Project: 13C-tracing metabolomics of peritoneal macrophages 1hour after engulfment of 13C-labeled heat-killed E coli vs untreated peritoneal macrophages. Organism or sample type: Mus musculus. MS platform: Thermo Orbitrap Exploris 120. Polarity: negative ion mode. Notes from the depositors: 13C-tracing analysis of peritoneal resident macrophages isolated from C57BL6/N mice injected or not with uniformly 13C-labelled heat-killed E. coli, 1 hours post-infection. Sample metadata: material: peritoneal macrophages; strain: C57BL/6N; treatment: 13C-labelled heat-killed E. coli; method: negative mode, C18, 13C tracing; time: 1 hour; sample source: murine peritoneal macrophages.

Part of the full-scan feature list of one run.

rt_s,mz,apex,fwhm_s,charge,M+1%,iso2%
142,323.169,2.7e5,8,-,-,-
142,772.551,2.3e5,1,-,-,-
142,143.902,2.2e5,18,-,-,-
142,715.511,1.5e5,11,-,-,-
142,438.253,1.5e5,3,-,-,-
142,512.291,1.3e5,4,-,-,-
143,98.171,1.0e6,2,-,-,-
143,98.283,4.8e5,1,-,-,-
143,783.518,3.1e5,4,-,-,-
143,169.087,1.9e5,8,-,-,-
143,134.047,1.4e5,5,-,-,-
143,820.604,1.1e5,4,-,-,-
143,543.482,1.0e6,2,1,45,-
143,291.200,4.2e5,49,-,-,-
143,525.201,3.1e5,8,-,-,-
143,756.518,2.8e5,4,1,53,-
143,379.244,2.4e5,16,-,-,-
143,249.078,2.2e5,8,-,-,-
143,767.522,1.9e5,2,-,-,-
143,95.952,1.6e5,5,-,-,-
143,312.167,1.5e5,2,-,-,-
143,725.533,1.3e5,3,-,-,-
143,719.487,8.6e5,2,-,-,-
143,353.215,2.3e5,7,-,-,-
143,314.168,1.8e5,6,-,-,-
143,381.260,1.7e5,4,-,-,-
143,688.581,1.5e5,2,-,-,-
143,599.507,1.3e5,1,-,-,-
143,489.362,1.2e5,4,-,-,-
144,91.394,6.7e5,2,-,-,-
144,293.179,6.4e5,75,-,-,-
144,826.550,2.5e5,2,-,-,-
144,723.497,2.4e5,10,-,-,-
144,805.503,2.3e5,5,-,-,-
144,777.563,2.3e5,14,-,-,-
144,91.505,1.6e5,1,-,-,-
144,439.256,1.3e5,3,-,-,-
144,166.994,7.5e5,51,-,-,-
144,607.444,3.5e5,1,-,-,-
144,765.507,1.9e5,6,-,-,-
144,239.060,1.7e5,3,-,-,-
144,784.520,1.4e5,2,-,-,-
144,82.834,4.9e5,2,-,-,-
144,673.563,4.8e5,2,1,56,-
144,342.173,3.1e5,6,-,-,-
144,761.557,2.8e5,5,-,-,-
144,833.535,2.3e5,1,-,-,-
144,466.310,1.6e5,11,-,-,-
144,98.025,1.4e5,2,-,-,-
144,333.220,1.4e5,2,-,-,-
144,187.134,1.2e5,2,-,-,-
144,295.138,1.2e5,1,-,-,-
144,909.550,7.7e5,3,1,68,-
144,751.523,6.0e5,2,1,39,-
144,768.555,3.6e5,13,1,59,-
144,754.503,3.6e5,4,1,44,-
144,337.143,2.8e5,1,-,-,-
144,417.268,2.1e5,6,-,-,-
144,451.325,1.6e5,2,-,-,-
145,361.187,6.7e5,1,-,-,-
145,301.166,6.1e5,1,-,-,-
145,580.339,3.7e5,1,-,-,-
145,425.328,2.7e5,3,-,-,-
145,337.234,1.7e5,4,-,-,-
145,853.569,1.5e5,2,-,-,-
145,269.103,1.4e5,3,-,-,-
145,804.612,1.2e5,3,-,-,-
145,807.502,3.3e5,2,-,-,-
145,371.317,3.0e5,1,-,-,-
145,389.281,2.6e5,2,-,-,-
145,605.406,2.0e5,2,-,-,-
145,113.061,1.9e5,15,-,-,-
145,315.254,1.6e5,4,-,-,-
145,397.254,2.9e5,12,-,-,-
145,627.539,2.7e5,2,-,-,-
145,481.302,1.9e5,14,-,-,-
145,155.071,1.6e5,14,-,-,-
145,83.050,1.4e5,3,-,-,-
145,241.145,1.1e5,2,-,-,-
145,97.328,5.2e5,10,-,-,-
145,255.197,2.1e5,10,-,-,-
145,695.466,1.7e5,5,-,-,-
145,469.354,1.5e5,1,-,-,-
145,738.629,1.4e5,5,-,-,-
145,132.900,1.2e5,2,-,-,-
146,112.955,4.1e5,26,-,-,-
146,145.051,3.2e5,8,-,-,-
146,217.108,1.9e5,7,-,-,-
146,99.045,1.8e5,3,-,-,-
146,275.114,1.3e5,2,-,-,-
146,368.193,1.2e5,3,-,-,-
146,175.061,1.2e5,2,-,-,-
146,809.534,4.3e5,2,-,-,-
146,808.515,1.9e5,7,-,-,-
146,611.329,1.9e5,2,-,-,-
146,743.489,1.6e5,2,-,-,-
146,405.286,1.6e5,6,-,-,-
146,112.987,1.3e5,2,-,-,-
146,91.394,7.9e5,1,-,-,-
146,786.508,5.3e5,2,1,48,-
146,871.443,4.3e5,1,1,80,-
146,393.313,2.3e5,10,-,-,-
146,183.012,2.0e5,12,-,-,-
146,314.168,1.9e5,3,-,-,-
146,337.185,1.6e5,8,-,-,-
146,331.176,1.1e5,2,-,-,-
147,701.513,5.6e5,2,-,-,-
147,85.948,4.4e5,1,-,-,-
147,389.287,3.6e5,2,-,-,-
147,328.184,2.3e5,8,-,-,-
147,723.497,1.8e5,4,-,-,-
147,767.522,1.8e5,11,-,-,-
147,337.205,1.7e5,5,-,-,-
147,261.985,1.6e5,7,-,-,-
147,86.394,1.6e5,1,-,-,-
147,763.541,1.6e5,1,-,-,-
147,307.205,1.5e5,1,-,-,-
147,736.529,1.4e5,9,-,-,-
147,339.195,1.4e5,3,-,-,-
147,795.553,1.3e5,4,-,-,-
147,399.275,1.2e5,1,-,-,-
147,269.212,9.7e5,2,-,-,-
147,601.523,2.7e5,2,-,-,-
147,387.294,2.5e5,15,-,-,-
147,728.560,2.2e5,14,-,-,-
147,160.038,2.2e5,11,-,-,-
147,185.075,2.0e5,6,-,-,-
147,325.167,2.0e5,2,-,-,-
147,728.524,1.8e5,2,-,-,-
147,539.326,1.6e5,4,-,-,-
147,673.500,1.5e5,4,-,-,-
147,311.259,1.3e5,3,-,-,-
147,893.555,3.7e5,2,1,58,-
147,867.539,2.6e5,2,1,72,-
147,215.056,2.3e5,14,-,-,-
147,221.082,1.9e5,11,-,-,-
147,269.249,1.8e5,15,-,-,-
147,325.275,1.5e5,2,-,-,-
147,331.140,1.4e5,3,-,-,-
147,830.594,1.0e5,2,-,-,-
147,461.291,4.1e5,1,-,-,-
147,241.072,3.9e5,5,-,-,-
147,299.202,3.7e5,1,-,-,-
147,555.482,2.1e5,4,-,-,-
147,383.280,1.7e5,4,-,-,-
147,680.550,1.7e5,6,-,-,-
147,257.139,1.7e5,16,-,-,-
148,225.186,8.0e5,2,-,-,-
148,459.351,4.9e5,14,-,-,-
148,213.077,3.9e5,1,-,-,-
148,534.354,3.1e5,12,-,-,-
148,313.175,3.1e5,7,-,-,-
148,791.561,2.1e5,5,-,-,-
148,612.386,2.0e5,2,-,-,-
148,148.953,2.0e5,17,-,-,-
148,547.422,1.5e5,15,-,-,-
148,840.573,1.5e5,4,-,-,-
148,700.500,1.3e5,2,-,-,-
148,793.580,1.2e5,1,-,-,-
148,671.466,1.1e5,2,-,-,-
148,775.550,9.3e5,6,1,46,-
148,769.503,4.6e5,2,1,52,-
148,781.502,2.2e5,6,-,-,-
148,95.504,2.2e5,1,-,-,-
148,411.348,2.2e5,2,-,-,-
148,389.341,1.8e5,1,-,-,-
148,487.346,1.7e5,6,-,-,-
148,467.232,1.7e5,6,-,-,-
148,427.182,1.6e5,3,-,-,-
148,217.108,1.6e5,10,-,-,-
148,577.433,1.2e5,2,-,-,-
148,727.548,2.1e5,21,-,-,-
148,114.020,1.4e5,3,-,-,-
148,116.931,6.7e5,2,-,-,-
148,585.529,5.8e5,16,-,-,-
148,389.288,3.9e5,11,-,-,-
148,128.035,2.9e5,11,-,-,-
148,287.114,2.3e5,15,-,-,-
148,178.067,1.5e5,2,-,-,-
149,227.202,9.2e5,2,-,-,-
149,557.497,3.6e5,2,-,-,-
149,297.280,3.3e5,4,-,-,-
149,313.239,3.0e5,9,-,-,-
149,171.066,2.3e5,24,-,-,-
149,512.290,1.9e5,2,-,-,-
149,767.577,1.8e5,1,-,-,-
149,817.579,1.8e5,12,-,-,-
149,315.145,1.7e5,5,-,-,-
149,724.613,1.7e5,7,-,-,-
149,633.459,1.6e5,4,-,-,-
149,342.173,1.6e5,4,-,-,-
149,283.138,1.4e5,2,-,-,-
149,189.077,1.0e5,3,-,-,-
149,762.507,4.6e5,3,1,56,-
149,789.508,2.7e5,5,1,53,-
149,199.098,2.5e5,3,-,-,-
149,594.511,2.2e5,4,-,-,-
149,597.485,2.0e5,4,-,-,-
149,66.010,1.6e5,4,-,-,-
149,329.161,1.1e5,2,-,-,-
149,513.366,1.1e5,3,-,-,-
149,803.554,7.4e5,2,1,39,-
149,88.615,7.0e5,2,-,-,-
149,743.543,5.2e5,17,-,-,-
149,807.519,3.4e5,4,-,-,-
149,446.242,3.2e5,6,-,-,-
149,88.727,2.9e5,2,-,-,-
149,689.496,2.5e5,10,-,-,-
149,793.503,2.2e5,4,-,-,-
149,570.466,1.9e5,5,-,-,-
149,98.025,1.5e5,3,-,-,-
149,470.287,1.5e5,3,-,-,-
149,489.362,1.5e5,4,-,-,-
149,866.590,1.4e5,1,-,-,-
149,271.191,1.3e5,3,-,-,-
149,871.534,7.6e5,2,1,50,-
149,371.317,2.7e5,1,-,-,-
149,169.087,1.9e5,4,-,-,-
149,315.254,1.7e5,3,-,-,-
149,378.294,1.5e5,2,-,-,-
149,421.299,1.4e5,4,-,-,-
150,788.524,3.8e5,3,-,-,-
150,413.327,2.6e5,3,-,-,-
150,433.336,2.6e5,19,-,-,-
150,538.377,2.4e5,7,-,-,-
150,611.329,1.7e5,5,-,-,-
150,242.176,1.6e5,5,-,-,-
150,563.249,1.3e5,2,-,-,-
150,355.285,1.5e5,2,-,-,-
150,733.502,1.4e5,2,-,-,-
150,389.347,1.2e5,3,-,-,-
150,840.575,1.1e5,2,-,-,-
150,341.270,4.2e5,2,-,-,-
150,223.028,3.8e5,1,-,-,-
150,397.333,2.7e5,4,-,-,-
150,389.340,2.0e5,2,-,-,-
150,872.694,1.7e5,8,-,-,-
150,390.329,1.7e5,2,-,-,-
150,369.267,1.6e5,2,-,-,-
150,681.481,1.3e5,2,-,-,-
150,725.532,1.0e5,2,-,-,-
151,239.060,1.1e6,2,-,-,-
151,497.093,2.3e5,1,-,-,-
151,431.320,1.7e5,3,-,-,-
151,793.580,1.3e5,2,-,-,-
151,321.211,1.0e5,3,-,-,-
151,849.556,2.6e5,1,-,-,-
151,451.325,2.3e5,5,-,-,-
151,389.283,2.1e5,2,-,-,-
151,654.461,1.8e5,10,-,-,-
151,72.993,1.6e5,3,-,-,-
151,227.129,1.5e5,10,-,-,-
151,116.035,1.5e5,5,-,-,-
151,612.386,1.5e5,6,-,-,-
151,331.140,1.2e5,2,-,-,-
151,159.066,9.9e5,20,-,-,-
151,437.291,8.9e5,2,1,36,-
151,383.317,6.8e5,2,1,21,-
151,413.246,6.0e5,1,-,-,-
151,564.344,5.5e5,1,-,-,-
151,390.295,1.9e5,5,-,-,-
151,178.067,1.9e5,2,-,-,-
151,740.635,1.8e5,8,-,-,-
151,174.049,1.6e5,2,-,-,-
151,229.145,1.6e5,11,-,-,-
151,752.554,1.5e5,2,-,-,-
151,710.476,1.5e5,4,-,-,-
151,317.161,1.3e5,5,-,-,-
151,395.317,1.2e5,1,-,-,-
151,702.513,1.2e5,3,-,-,-
151,97.579,1.1e5,11,-,-,-
151,742.540,1.0e6,19,-,-,-
151,712.492,6.6e5,4,1,50,-
151,613.560,3.9e5,15,-,-,-
151,717.527,3.1e5,21,-,-,-
151,528.310,1.6e5,2,-,-,-
151,673.500,1.6e5,4,-,-,-
151,888.560,1.5e5,1,-,-,-
151,219.175,1.3e5,1,-,-,-
152,738.508,6.5e5,7,-,-,-
152,256.236,4.8e5,13,-,-,-
152,243.124,2.2e5,16,-,-,-
152,84.009,1.7e5,10,-,-,-
152,586.532,3.2e5,16,-,-,-
152,125.061,1.3e5,2,-,-,-
152,91.506,9.7e5,1,-,-,-
152,375.267,1.4e5,1,-,-,-
152,128.933,1.3e5,5,-,-,-
152,114.020,1.5e5,4,-,-,-
152,655.456,1.2e5,2,-,-,-
153,843.539,1.1e6,2,1,51,-
153,80.917,1.0e6,56,-,-,-
153,91.618,5.6e5,2,-,-,-
153,285.244,3.6e5,2,-,-,-
153,718.482,2.3e5,7,-,-,-
153,539.326,1.4e5,4,-,-,-
153,187.098,4.6e5,8,-,-,-
153,393.296,1.7e5,3,-,-,-
153,489.362,1.7e5,6,-,-,-
153,809.533,1.3e5,2,-,-,-
153,200.986,1.2e5,2,-,-,-
153,513.366,2.0e5,5,-,-,-
153,793.558,1.9e5,10,-,-,-
153,187.134,1.2e5,2,-,-,-
154,776.577,6.1e5,2,-,-,-
154,756.518,5.0e5,3,1,44,-
154,774.568,3.3e5,2,1,68,-
154,765.507,2.8e5,4,1,65,-
154,143.035,2.0e5,17,-,-,-
154,782.596,1.8e5,1,-,-,-
154,95.952,1.6e5,4,-,-,-
154,277.217,4.2e5,2,-,-,-
154,785.534,4.0e5,2,-,-,-
154,389.274,1.4e5,6,-,-,-
154,241.145,1.2e5,2,-,-,-
154,271.119,2.1e5,11,-,-,-
154,746.561,1.7e5,18,-,-,-
154,169.087,1.7e5,2,-,-,-
154,242.176,1.6e5,4,-,-,-
154,341.306,1.3e5,3,-,-,-
154,339.194,1.3e5,4,-,-,-
154,413.291,5.7e5,1,-,-,-
154,389.247,3.5e5,1,-,-,-
154,392.284,3.3e5,5,-,-,-
154,791.578,2.9e5,2,-,-,-
154,330.292,2.8e5,10,-,-,-
154,355.286,2.2e5,3,-,-,-
154,231.087,2.1e5,24,-,-,-
154,785.558,1.8e5,1,-,-,-
154,126.905,1.7e5,3,-,-,-
154,83.050,1.6e5,1,-,-,-
154,403.325,1.6e5,6,-,-,-
154,872.694,1.5e5,2,-,-,-
154,313.275,1.4e5,2,-,-,-
154,113.989,1.3e5,3,-,-,-
154,725.533,1.2e5,2,-,-,-
155,786.508,9.8e5,2,1,64,12
155,795.518,8.3e5,2,1,49,-
155,792.555,3.7e5,15,-,-,-
155,801.626,2.5e5,1,1,67,-
155,243.087,2.2e5,7,-,-,-
155,283.228,1.8e5,2,-,-,-
155,229.072,1.8e5,15,-,-,-
155,301.129,1.6e5,8,-,-,-
155,775.513,1.5e5,3,-,-,-
155,255.124,1.4e5,4,-,-,-
155,287.150,1.1e5,2,-,-,-
155,363.210,6.4e5,1,-,-,-
155,365.207,2.6e5,1,-,-,-
155,614.563,2.6e5,18,-,-,-
155,895.570,2.5e5,2,-,-,-
155,590.267,1.4e5,4,-,-,-
155,794.546,1.2e5,3,-,-,-
155,65.014,1.1e5,4,-,-,-
155,849.565,1.1e6,2,1,50,16
155,239.202,5.4e5,2,-,-,-
155,501.398,2.3e5,15,-,-,-
155,487.419,1.9e5,5,-,-,-
155,203.056,1.6e5,10,-,-,-
155,681.480,1.5e5,2,-,-,-
155,134.047,1.2e5,3,-,-,-
155,784.516,1.1e5,2,-,-,-
155,677.449,1.1e5,3,-,-,-
155,299.259,4.5e5,2,-,-,-
155,758.579,3.8e5,5,-,-,-
155,445.336,2.4e5,9,-,-,-
155,315.145,1.8e5,4,-,-,-
155,390.295,1.4e5,4,-,-,-
155,481.331,1.1e5,1,-,-,-
156,736.529,2.2e5,4,-,-,-
156,75.009,1.8e5,12,-,-,-
156,185.155,1.6e5,2,-,-,-
156,132.900,1.5e5,7,-,-,-
156,569.497,1.4e5,2,-,-,-
156,791.522,2.0e5,8,1,55,-
156,738.629,1.3e5,6,-,-,-
156,199.098,1.9e5,6,-,-,-
156,175.061,1.6e5,3,-,-,-
156,866.592,1.1e5,5,-,-,-
157,571.513,1.1e6,2,1,37,-
157,129.056,8.4e5,31,-,-,-
157,97.328,4.7e5,6,-,-,-
157,157.087,2.7e5,4,-,-,-
157,734.535,2.4e5,4,-,-,-
157,864.593,2.4e5,1,-,-,-
157,728.524,2.1e5,21,-,-,-
157,702.536,1.5e5,7,-,-,-
157,203.093,1.5e5,4,-,-,-
157,478.294,1.4e5,2,-,-,-
157,611.329,1.4e5,5,-,-,-
157,473.367,1.4e5,10,-,-,-
157,738.541,1.2e5,5,-,-,-
157,765.547,1.1e5,3,-,-,-
157,759.582,2.0e5,5,-,-,-
157,536.406,1.7e5,4,-,-,-
157,157.051,7.9e5,68,-,-,-
157,703.599,2.3e5,12,-,-,-
157,243.160,1.9e5,9,-,-,-
157,259.082,1.7e5,8,-,-,-
157,194.049,1.6e5,5,-,-,-
